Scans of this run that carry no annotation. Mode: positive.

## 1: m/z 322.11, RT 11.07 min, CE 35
strong (>30%): 193.11
medium (5-30%): 158.06 176.06 194.18 304.18
weak (<5%): 233.12

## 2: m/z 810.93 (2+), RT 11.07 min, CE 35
strong (>30%): 680.08 736.63
medium (5-30%): 665.81 666.55 681.08 722.38 723.21 727.73 737.61 788.17 1065.49 1164.56 1165.57 1221.60

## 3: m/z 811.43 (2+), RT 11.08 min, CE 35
strong (>30%): 680.04 736.64
medium (5-30%): 665.86 666.60 681.01 722.64 737.73 788.10 789.06 1065.53 1164.54 1165.51 1221.55 1222.65

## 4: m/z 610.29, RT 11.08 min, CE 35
strong (>30%): 397.25 448.26
medium (5-30%): 195.06 236.15 365.32 366.36 368.25 398.33 436.27 449.35 450.35 577.36
weak (<5%): 578.36 592.36

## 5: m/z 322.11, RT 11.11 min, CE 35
strong (>30%): 193.09
medium (5-30%): 158.09 176.09 194.20 304.10
weak (<5%): 233.18

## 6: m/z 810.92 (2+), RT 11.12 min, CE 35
strong (>30%): 680.10 736.64
medium (5-30%): 666.06 681.08 722.60 727.77 737.52 787.96 788.58 794.12 1065.50 1164.58 1165.58 1221.63

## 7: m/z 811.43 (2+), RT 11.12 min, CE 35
strong (>30%): 680.06 736.58
medium (5-30%): 665.93 681.12 722.34 723.13 737.57 788.19 793.29 1065.49 1164.64 1165.58 1221.63 1222.61

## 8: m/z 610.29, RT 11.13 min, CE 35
strong (>30%): 397.32 448.30
medium (5-30%): 195.10 236.20 365.25 368.29 396.47 398.29 436.26 449.38 577.36 578.44
weak (<5%): 366.18 450.33

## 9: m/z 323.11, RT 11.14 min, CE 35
strong (>30%): 193.12
medium (5-30%): 158.01 176.11 194.15 195.12 304.18

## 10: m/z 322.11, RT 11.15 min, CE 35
strong (>30%): 193.12
medium (5-30%): 157.97 176.05 194.16 304.24
weak (<5%): 233.15

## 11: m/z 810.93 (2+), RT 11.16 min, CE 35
strong (>30%): 680.57 736.60
medium (5-30%): 665.84 666.64 679.82 722.63 737.52 787.94 788.68 1065.53 1164.59 1165.60 1221.64 1222.76

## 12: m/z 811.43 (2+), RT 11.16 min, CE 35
strong (>30%): 679.94 680.65 736.41 737.08 788.15
medium (5-30%): 666.19 722.63 723.65 727.76 738.03 793.70 1164.60 1165.60 1221.60

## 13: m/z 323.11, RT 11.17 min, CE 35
strong (>30%): 193.10
medium (5-30%): 158.02 176.14 194.10 195.19 304.20
weak (<5%): 233.08

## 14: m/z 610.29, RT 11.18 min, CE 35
strong (>30%): 397.26 448.25
medium (5-30%): 195.11 236.29 365.28 366.27 368.29 398.34 436.25 449.33 577.32 578.23
weak (<5%): 434.34 450.40

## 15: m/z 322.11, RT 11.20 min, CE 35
strong (>30%): 193.11
medium (5-30%): 158.13 176.10 194.19 304.16
weak (<5%): 233.20

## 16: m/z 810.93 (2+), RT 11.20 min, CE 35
strong (>30%): 679.78 680.51 736.35 737.11
medium (5-30%): 666.13 722.37 723.15 788.17 994.49 1065.53 1164.51 1165.63 1221.55 1222.55

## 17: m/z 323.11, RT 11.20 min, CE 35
strong (>30%): 193.10
medium (5-30%): 158.15 176.06 194.07 304.17
weak (<5%): 233.08

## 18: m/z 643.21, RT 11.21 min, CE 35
strong (>30%): 322.18
medium (5-30%): 193.05

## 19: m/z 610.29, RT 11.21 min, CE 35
strong (>30%): 397.23 448.24
medium (5-30%): 195.14 236.17 365.23 368.27 398.26 436.16 449.25 577.37 578.36
weak (<5%): 399.35 437.13

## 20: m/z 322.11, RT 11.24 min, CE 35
strong (>30%): 193.04
medium (5-30%): 158.11 176.11 194.04
weak (<5%): 233.09 304.26

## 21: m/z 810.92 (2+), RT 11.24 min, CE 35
strong (>30%): 680.12 736.66
medium (5-30%): 666.12 681.06 722.63 727.73 737.56 788.17 793.67 1065.48 1164.60 1165.58 1221.64 1222.56

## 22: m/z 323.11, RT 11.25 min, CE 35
strong (>30%): 193.09
medium (5-30%): 158.03 176.02 194.10 304.25

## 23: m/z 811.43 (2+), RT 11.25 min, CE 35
strong (>30%): 680.11 736.61
medium (5-30%): 666.13 681.06 722.70 737.52 787.89 788.58 793.65 1065.51 1164.55 1165.54 1221.56
weak (<5%): 1222.60

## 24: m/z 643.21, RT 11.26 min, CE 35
strong (>30%): 322.20
medium (5-30%): 193.14 429.36 513.59 623.27 624.56 625.46

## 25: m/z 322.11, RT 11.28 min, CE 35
strong (>30%): 193.06
medium (5-30%): 158.09 176.10 194.14 233.05 304.14

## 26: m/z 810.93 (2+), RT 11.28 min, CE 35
strong (>30%): 680.11 736.63
medium (5-30%): 666.15 681.00 722.65 727.65 737.57 787.87 788.59 1065.54 1164.57 1165.56 1221.56 1222.61

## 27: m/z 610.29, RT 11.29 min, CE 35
strong (>30%): 397.24 448.30
medium (5-30%): 195.12 236.31 365.25 368.28 398.28 436.21 449.29 577.41 578.35
weak (<5%): 366.34 450.33

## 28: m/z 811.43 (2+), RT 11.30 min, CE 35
strong (>30%): 680.08 736.61
medium (5-30%): 666.27 667.10 681.03 722.65 737.63 788.14 789.18 793.60 1065.55 1164.60 1165.64 1221.55

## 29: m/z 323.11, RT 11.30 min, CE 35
strong (>30%): 193.09
medium (5-30%): 158.09 176.15 194.15 268.22 304.12

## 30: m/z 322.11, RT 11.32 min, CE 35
strong (>30%): 193.07
medium (5-30%): 158.09 176.04 194.06 304.20

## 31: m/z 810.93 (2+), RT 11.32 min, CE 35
strong (>30%): 680.12 736.60
medium (5-30%): 666.09 680.95 722.69 737.42 787.87 788.62 793.24 1065.58 1164.50 1165.54 1221.54 1222.61

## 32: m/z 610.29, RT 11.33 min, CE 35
strong (>30%): 397.28 448.23
medium (5-30%): 195.23 236.24 365.22 366.38 368.23 396.65 398.26 436.11 449.25 577.36 578.36
weak (<5%): 450.34

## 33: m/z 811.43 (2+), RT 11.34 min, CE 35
strong (>30%): 680.12 736.36 736.98 737.62 1164.63
medium (5-30%): 665.87 666.58 681.10 722.39 723.11 788.18 793.17 1065.55 1165.62

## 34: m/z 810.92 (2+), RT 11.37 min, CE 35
strong (>30%): 679.83 736.62
medium (5-30%): 665.86 666.59 680.46 681.13 722.70 737.60 788.03 1065.53 1164.68 1165.60 1221.64
weak (<5%): 788.93

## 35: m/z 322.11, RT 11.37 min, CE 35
strong (>30%): 193.14
medium (5-30%): 158.04 176.04 194.17 304.16
weak (<5%): 233.17 256.71

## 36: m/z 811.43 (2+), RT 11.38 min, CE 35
strong (>30%): 680.09 736.66
medium (5-30%): 666.15 681.10 722.59 723.49 737.66 787.84 788.64 793.08 1065.41 1164.59 1165.61 1221.67

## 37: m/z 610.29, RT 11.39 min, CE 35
strong (>30%): 397.29 448.22
medium (5-30%): 195.12 236.13 365.15 368.22 396.60 398.29 436.10 449.25 577.29 578.41
weak (<5%): 381.43 450.28

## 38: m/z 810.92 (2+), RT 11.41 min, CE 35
strong (>30%): 679.81 680.56 736.59
medium (5-30%): 666.11 722.38 723.10 737.53 788.22 793.18 794.17 1065.58 1164.61 1165.57 1221.63

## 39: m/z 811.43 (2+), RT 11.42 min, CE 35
strong (>30%): 680.08 736.40 737.10 1164.64
medium (5-30%): 666.13 681.01 722.72 727.76 788.21 789.14 1065.57 1165.62 1221.64 1222.64

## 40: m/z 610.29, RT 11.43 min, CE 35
strong (>30%): 397.29 448.30
medium (5-30%): 195.09 236.28 365.22 368.27 396.59 398.30 436.27 449.30 577.30 578.38
weak (<5%): 366.19 450.33

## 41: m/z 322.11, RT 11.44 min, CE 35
strong (>30%): 193.07
medium (5-30%): 130.01 132.14 158.12 176.05 190.03 194.17 256.75 304.18 312.51
weak (<5%): 233.13 289.83

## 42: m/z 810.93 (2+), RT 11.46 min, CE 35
strong (>30%): 680.09 736.38 737.11
medium (5-30%): 665.91 666.53 681.05 722.64 727.84 788.15 1065.52 1164.60 1165.68 1221.61 1222.68

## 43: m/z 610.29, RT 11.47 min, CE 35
strong (>30%): 397.30 448.25
medium (5-30%): 195.12 236.18 365.29 368.37 396.28 398.31 436.20 449.29 577.39 578.38 592.32
weak (<5%): 399.21

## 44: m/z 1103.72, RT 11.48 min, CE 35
strong (>30%): 665.36 1043.43
medium (5-30%): 485.31 486.29 536.19 607.32 647.33 648.36 666.37 667.46 892.55 1044.54 1083.64 1084.73

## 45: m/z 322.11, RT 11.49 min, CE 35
strong (>30%): 193.09
medium (5-30%): 130.01 132.13 158.17 176.09 190.06 194.05 256.74 304.19 312.83
weak (<5%): 233.12 289.72

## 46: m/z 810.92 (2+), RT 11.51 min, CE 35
strong (>30%): 680.09 736.61
medium (5-30%): 666.10 681.06 722.64 727.67 737.57 788.10 793.22 1065.52 1066.53 1164.54 1165.48 1221.74

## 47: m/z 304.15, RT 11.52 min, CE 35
strong (>30%): 175.11
medium (5-30%): 176.12 215.18 286.22

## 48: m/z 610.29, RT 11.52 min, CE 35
strong (>30%): 397.32 448.26
medium (5-30%): 195.22 236.20 365.28 368.23 396.57 398.31 436.31 449.27 450.35 577.38 578.45
weak (<5%): 395.38

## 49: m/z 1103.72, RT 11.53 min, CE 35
strong (>30%): 665.36 1043.48
medium (5-30%): 485.37 486.41 607.40 647.32 648.36 666.37 667.48 891.39 892.46 1044.53 1083.60 1084.60

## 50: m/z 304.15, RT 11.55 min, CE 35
strong (>30%): 175.11
medium (5-30%): 176.12 215.04 286.25
weak (<5%): 157.05

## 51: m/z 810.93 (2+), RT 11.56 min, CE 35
strong (>30%): 666.19 679.81 680.56 736.36 737.07
medium (5-30%): 722.33 723.23 788.17 793.27 1065.55 1164.62 1165.60 1221.60 1222.67

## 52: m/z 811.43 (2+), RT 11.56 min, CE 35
strong (>30%): 736.64
medium (5-30%): 665.85 666.56 679.88 680.56 722.66 737.58 788.17 793.17 1065.51 1164.61 1165.62 1221.65 1222.71

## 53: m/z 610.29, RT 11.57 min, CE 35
strong (>30%): 397.32 448.28
medium (5-30%): 195.06 236.11 365.19 368.27 396.35 398.38 436.25 449.30 577.32 578.30
weak (<5%): 366.33 399.35

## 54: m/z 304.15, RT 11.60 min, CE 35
strong (>30%): 175.12
medium (5-30%): 176.11 215.12 286.22

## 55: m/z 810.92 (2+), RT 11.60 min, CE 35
strong (>30%): 680.07 736.64
medium (5-30%): 665.88 666.61 680.94 722.61 723.50 737.61 788.07 793.13 1065.52 1164.59 1165.57 1221.61

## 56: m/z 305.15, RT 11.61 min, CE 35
strong (>30%): 175.14
medium (5-30%): 176.14 215.10 286.28

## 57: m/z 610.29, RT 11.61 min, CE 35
strong (>30%): 397.23 448.23
medium (5-30%): 195.23 236.19 365.16 366.33 368.26 398.30 436.10 449.23 577.32 578.38
weak (<5%): 395.32

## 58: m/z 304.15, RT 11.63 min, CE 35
strong (>30%): 175.17
medium (5-30%): 176.14 215.14 286.23

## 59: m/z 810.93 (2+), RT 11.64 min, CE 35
strong (>30%): 680.13 736.60
medium (5-30%): 666.08 681.16 722.51 737.61 788.32 1065.51 1066.58 1164.61 1165.62 1166.62 1221.61 1222.69

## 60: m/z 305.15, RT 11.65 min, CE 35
strong (>30%): 175.13
medium (5-30%): 176.22 215.18 286.20

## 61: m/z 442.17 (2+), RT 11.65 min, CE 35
strong (>30%): 433.73 434.40
medium (5-30%): 376.24 385.39 398.04 425.04 428.47
weak (<5%): 376.98 419.87

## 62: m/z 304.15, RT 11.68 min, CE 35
strong (>30%): 175.08
medium (5-30%): 176.20 215.18 286.22

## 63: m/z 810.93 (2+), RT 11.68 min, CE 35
strong (>30%): 680.10 736.63
medium (5-30%): 665.87 666.60 680.93 722.72 737.58 787.89 788.69 793.28 1065.61 1164.65 1165.59 1221.66

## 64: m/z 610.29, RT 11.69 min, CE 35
strong (>30%): 397.28 448.30
medium (5-30%): 195.16 236.22 365.18 368.19 396.61 398.29 436.19 449.29 577.30 578.32

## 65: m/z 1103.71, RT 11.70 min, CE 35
strong (>30%): 665.39 1043.41
medium (5-30%): 339.11 485.44 486.33 607.35 647.29 648.28 666.43 891.49 892.49 1044.48 1083.67 1084.70

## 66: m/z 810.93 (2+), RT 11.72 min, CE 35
strong (>30%): 680.08 736.35 737.09
medium (5-30%): 666.18 681.20 722.48 723.14 787.89 788.63 1065.54 1164.57 1165.54 1221.66 1222.66

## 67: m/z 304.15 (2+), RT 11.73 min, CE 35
strong (>30%): 175.11
medium (5-30%): 176.18 215.11 286.20

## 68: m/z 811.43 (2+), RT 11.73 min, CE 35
strong (>30%): 680.13 736.65
medium (5-30%): 665.92 666.61 681.18 722.69 737.46 738.20 788.11 793.30 1065.44 1164.62 1165.62 1221.70

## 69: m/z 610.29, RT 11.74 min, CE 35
strong (>30%): 397.32 448.27
medium (5-30%): 195.16 236.25 365.25 366.29 368.28 396.45 398.31 436.27 449.35 577.34 578.35

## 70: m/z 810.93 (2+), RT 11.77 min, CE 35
strong (>30%): 680.13 736.63
medium (5-30%): 665.85 666.59 681.12 722.76 737.58 787.91 788.61 994.48 1065.51 1164.62 1165.60 1221.59

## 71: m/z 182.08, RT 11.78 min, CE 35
strong (>30%): 165.09
medium (5-30%): 136.08 166.12

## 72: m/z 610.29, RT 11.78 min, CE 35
strong (>30%): 397.23 448.32
medium (5-30%): 195.07 236.20 365.19 368.25 398.23 436.20 449.36 577.34 578.34 592.36
weak (<5%): 366.25 395.37

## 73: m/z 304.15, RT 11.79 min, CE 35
strong (>30%): 175.14
medium (5-30%): 176.13 215.20 286.20
weak (<5%): 157.13 287.13

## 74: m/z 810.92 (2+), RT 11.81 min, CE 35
strong (>30%): 680.13 722.64 736.40 737.10 1164.58
medium (5-30%): 666.13 681.07 787.84 788.60 793.53 1065.58 1066.50 1165.58 1221.58

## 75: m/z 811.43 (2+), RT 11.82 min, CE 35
strong (>30%): 680.10 736.35 736.95 737.58 1164.57
medium (5-30%): 665.89 666.52 681.10 722.41 723.15 788.15 793.21 1065.46 1165.61

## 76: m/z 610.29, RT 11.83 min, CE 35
strong (>30%): 397.18 448.28
medium (5-30%): 195.16 236.19 365.27 366.39 368.44 398.18 436.12 449.27 577.33 578.37 592.44
weak (<5%): 437.21

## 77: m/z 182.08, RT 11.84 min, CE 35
strong (>30%): 165.08
medium (5-30%): 136.07 166.12

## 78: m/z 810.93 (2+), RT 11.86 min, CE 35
strong (>30%): 666.12 679.83 680.54 722.65 736.36 737.12
medium (5-30%): 738.02 788.14 793.70 1065.49 1066.51 1164.59 1165.58 1221.66

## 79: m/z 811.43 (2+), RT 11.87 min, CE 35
strong (>30%): 680.06 736.37 737.12
medium (5-30%): 665.97 666.73 680.91 722.43 723.10 738.04 788.11 793.70 1164.51 1165.56 1221.65

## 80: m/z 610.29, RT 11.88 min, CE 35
strong (>30%): 397.21 448.25
medium (5-30%): 195.04 236.29 365.20 366.21 368.31 398.23 436.23 449.29 577.28 578.40
weak (<5%): 399.28

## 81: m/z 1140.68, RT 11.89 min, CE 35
strong (>30%): 1081.64 1082.68 1121.68
medium (5-30%): 1083.67 1122.68 1123.78
weak (<5%): 1084.73 1111.62

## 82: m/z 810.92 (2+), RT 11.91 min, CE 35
strong (>30%): 679.81 680.59 736.65
medium (5-30%): 665.89 666.58 722.64 727.70 737.56 788.24 793.24 1065.54 1164.60 1165.54 1221.55

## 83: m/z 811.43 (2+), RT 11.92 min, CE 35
strong (>30%): 680.55 736.67
medium (5-30%): 665.88 666.82 679.79 722.61 737.70 788.17 793.26 1065.55 1164.60 1165.55 1221.60 1222.73

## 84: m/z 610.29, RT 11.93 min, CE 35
strong (>30%): 397.31 448.30
medium (5-30%): 195.09 236.31 365.25 368.28 396.59 398.28 436.23 449.34 450.40 577.29 578.34
weak (<5%): 366.23

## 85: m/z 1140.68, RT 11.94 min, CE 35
strong (>30%): 1081.70 1082.66 1083.66 1121.70
medium (5-30%): 1084.72 1111.73 1122.64 1123.79
weak (<5%): 1010.67 1053.66

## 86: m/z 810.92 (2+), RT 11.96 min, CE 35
strong (>30%): 679.79 680.52 736.64
medium (5-30%): 666.18 722.36 723.08 727.76 737.56 788.14 793.12 1065.50 1164.56 1165.57 1221.55

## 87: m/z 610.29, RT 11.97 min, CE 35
strong (>30%): 397.34 448.22
medium (5-30%): 195.13 236.22 365.28 366.30 368.22 396.50 398.42 436.10 449.34 577.39 578.48

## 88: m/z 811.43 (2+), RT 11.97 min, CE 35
strong (>30%): 680.07 736.59
medium (5-30%): 665.87 666.66 680.91 722.64 737.62 788.14 793.28 1066.50 1164.59 1165.53 1221.56 1222.65

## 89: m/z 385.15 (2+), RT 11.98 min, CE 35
strong (>30%): 294.26 334.87 355.86 371.38 376.33
medium (5-30%): 259.75 271.82 276.81 295.25 335.86 349.78 372.36 377.38 587.31

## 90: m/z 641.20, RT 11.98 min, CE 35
strong (>30%): 383.14 512.19
medium (5-30%): 384.23 494.25 513.25 623.21
weak (<5%): 624.27

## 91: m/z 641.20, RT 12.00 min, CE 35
strong (>30%): 383.22 512.16
medium (5-30%): 384.28 494.23 513.29 623.24

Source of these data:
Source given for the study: Glycine max
Mass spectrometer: LTQ-FT (Thermo Fisher Scientific)
Sample: organism: Glycine max; cultivar: Kamogawashichiri; tissue: green seed
Data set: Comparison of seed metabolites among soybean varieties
